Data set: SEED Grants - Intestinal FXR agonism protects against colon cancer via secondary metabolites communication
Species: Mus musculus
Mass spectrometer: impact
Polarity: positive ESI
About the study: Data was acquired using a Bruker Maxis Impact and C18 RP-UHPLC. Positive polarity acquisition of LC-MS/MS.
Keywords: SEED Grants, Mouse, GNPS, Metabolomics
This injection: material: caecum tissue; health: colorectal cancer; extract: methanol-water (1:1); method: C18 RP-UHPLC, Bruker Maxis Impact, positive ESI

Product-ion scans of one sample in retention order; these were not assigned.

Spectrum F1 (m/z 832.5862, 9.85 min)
184.073: 999
146.982: 281
647.503: 249
832.583: 225
649.517: 215
773.511: 129
830.573: 129
648.501: 102
771.499: 97
772.502: 89
650.517: 83
625.521: 73
185.078: 71
774.520: 61
627.537: 59
650.584: 43
774.584: 40
164.994: 32
775.514: 30
265.251: 28
651.529: 26
646.483: 25
241.193: 23
575.506: 21

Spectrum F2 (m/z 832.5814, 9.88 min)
184.073: 999
146.982: 340
647.502: 277
773.510: 227
649.519: 205
832.584: 195
830.572: 160
648.506: 129
771.495: 115
772.503: 91
650.514: 90
313.272: 89
774.510: 86
651.532: 74
627.536: 59
650.587: 49
339.287: 41
164.989: 36
186.075: 32
185.080: 31
774.570: 30
385.289: 25
489.233: 25
114.127: 21
86.096: 21
625.509: 21
341.297: 21
157.100: 21

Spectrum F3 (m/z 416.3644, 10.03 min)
151.075: 999
150.066: 282
191.106: 238
416.365: 181
177.091: 100
152.082: 95
205.118: 75
123.081: 52
164.084: 37
165.090: 36
107.053: 34
192.111: 30
135.084: 26
175.076: 26
153.087: 25
187.106: 25
138.066: 22
260.102: 20
193.120: 20

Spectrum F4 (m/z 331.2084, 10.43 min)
331.208: 999
329.190: 322
329.229: 313
205.077: 76
276.155: 75
219.136: 62
188.078: 57
185.129: 54

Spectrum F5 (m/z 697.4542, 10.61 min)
639.495: 999
640.502: 428
311.300: 77
383.329: 77
384.330: 69
303.251: 61
638.318: 57
187.139: 55
329.139: 51
562.216: 48
303.224: 47
437.331: 45
694.435: 45

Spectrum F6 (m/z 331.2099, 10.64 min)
331.208: 999
329.195: 368
105.037: 83
91.057: 82
329.160: 80
125.094: 76
133.036: 50

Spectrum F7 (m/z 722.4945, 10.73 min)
495.267: 999
551.330: 926
607.392: 773
663.457: 450
496.270: 333
608.397: 331
552.330: 314
439.203: 223
664.459: 215
609.401: 78
553.334: 60
497.270: 60
685.437: 59
665.461: 51
440.206: 50
495.337: 23

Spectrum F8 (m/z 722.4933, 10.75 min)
495.268: 999
551.328: 824
607.393: 613
663.453: 443
552.332: 359
608.395: 286
496.272: 252
664.460: 189
439.203: 188
609.395: 65
497.277: 60
440.205: 56
383.136: 53
685.438: 40
665.476: 40
542.494: 30
553.331: 25
439.249: 22
363.176: 21

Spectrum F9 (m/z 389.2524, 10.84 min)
389.252: 999
387.267: 289
342.202: 73
135.002: 54
223.060: 53
244.999: 51

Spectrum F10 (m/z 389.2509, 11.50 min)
389.251: 999
387.269: 453
387.234: 364
295.162: 94
275.158: 75
149.022: 74
265.165: 71
297.333: 64
186.058: 61
329.227: 52

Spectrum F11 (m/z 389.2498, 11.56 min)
389.247: 999
387.231: 266
387.265: 188
171.085: 53
226.224: 40

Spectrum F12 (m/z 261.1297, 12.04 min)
261.132: 999
184.100: 145
185.095: 95
160.104: 63
161.074: 63
212.142: 63
161.098: 57
170.071: 55
228.111: 55
108.053: 54
187.125: 54
191.114: 54
189.092: 52
175.086: 51
167.068: 50
204.100: 50
219.126: 48
206.117: 47

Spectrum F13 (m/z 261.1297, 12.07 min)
261.128: 999
136.087: 73
147.081: 71
164.106: 70
201.111: 64
216.108: 63
167.076: 63
121.075: 63
159.084: 51
184.088: 51
202.092: 49
156.077: 49
197.134: 43
161.098: 42
110.079: 41
199.087: 41
204.086: 41
120.080: 39
230.087: 39
218.123: 39
196.077: 39
132.079: 38
151.121: 38
218.209: 37
108.088: 37
157.074: 36
173.094: 36
163.099: 35
165.117: 35
213.099: 35
220.153: 33
221.060: 33
206.085: 32

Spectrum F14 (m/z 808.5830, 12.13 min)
184.072: 999
146.981: 168
808.581: 140
625.516: 129
749.509: 112
603.533: 61
185.075: 56
806.569: 54
626.518: 51
750.512: 38
623.499: 32
604.541: 24

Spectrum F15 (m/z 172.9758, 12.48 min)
90.904: 999
140.952: 248
149.940: 160
131.930: 158
92.904: 153
108.915: 152
113.962: 105
167.953: 101
128.058: 89
131.969: 86
142.984: 84
164.952: 76
110.913: 71
97.936: 70
144.937: 69
117.944: 67
125.970: 67
138.960: 66
146.935: 65
118.973: 65
148.982: 63
108.954: 63
149.982: 57
109.928: 53
120.941: 52
150.978: 52

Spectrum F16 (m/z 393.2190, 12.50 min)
347.187: 999
327.160: 957
311.165: 548
329.175: 422
309.150: 397
307.133: 351
365.200: 326
328.163: 245
325.150: 215
326.168: 153
323.126: 136
323.151: 131
348.183: 130
178.976: 127
176.980: 125
326.146: 121
243.059: 117
330.178: 113
308.137: 111
281.109: 109
151.022: 97
164.987: 95
366.197: 91
310.154: 91
146.974: 89
254.886: 89
299.129: 88
187.006: 87
208.879: 87
277.864: 85
189.010: 85
132.961: 82
126.982: 78
239.059: 78
203.047: 72
305.115: 71
